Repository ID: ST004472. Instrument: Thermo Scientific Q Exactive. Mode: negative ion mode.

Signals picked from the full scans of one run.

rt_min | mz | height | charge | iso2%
14.88 | 224.165 | 4.1e5 | - | -
14.88 | 344.958 | 3.1e5 | - | -
14.88 | 426.961 | 2.6e5 | - | -
14.88 | 156.001 | 1.7e5 | - | -
14.88 | 232.979 | 1.7e5 | - | -
14.88 | 258.986 | 1.4e5 | - | -
14.88 | 149.944 | 1.2e5 | - | -
14.88 | 235.181 | 1.1e5 | - | -
14.88 | 466.953 | 9.3e4 | - | -
14.88 | 178.983 | 7.6e4 | - | -
14.88 | 197.994 | 7.0e4 | - | -
14.88 | 161.035 | 6.3e4 | - | -
14.88 | 548.956 | 5.4e4 | - | -
14.88 | 290.023 | 5.4e4 | - | -
14.90 | 352.945 | 3.1e5 | - | -
14.90 | 180.932 | 1.5e5 | - | -
14.90 | 227.005 | 1.5e5 | - | -
14.90 | 168.066 | 1.0e5 | - | -
14.90 | 268.041 | 8.3e4 | - | -
14.90 | 136.991 | 8.2e4 | - | -
14.90 | 113.993 | 6.0e4 | - | -
14.92 | 166.983 | 4.6e5 | - | -
14.92 | 598.954 | 4.0e5 | - | -
14.92 | 197.048 | 3.6e5 | - | -
14.92 | 140.992 | 3.0e5 | - | -
14.92 | 508.964 | 2.7e5 | - | -
14.92 | 343.001 | 2.6e5 | - | -
14.92 | 434.948 | 2.1e5 | - | -
14.92 | 352.213 | 2.1e5 | - | -
14.92 | 265.075 | 1.9e5 | - | -
14.92 | 395.174 | 1.8e5 | - | -
14.92 | 524.995 | 1.4e5 | - | -
14.92 | 494.969 | 1.3e5 | - | -
14.92 | 282.057 | 1.2e5 | - | -
14.92 | 101.006 | 1.2e5 | - | -
14.92 | 140.979 | 1.1e5 | - | -
14.92 | 638.947 | 1.1e5 | - | -
14.92 | 582.980 | 1.1e5 | - | -
14.92 | 350.044 | 9.4e4 | - | -
14.92 | 215.015 | 9.3e4 | - | -
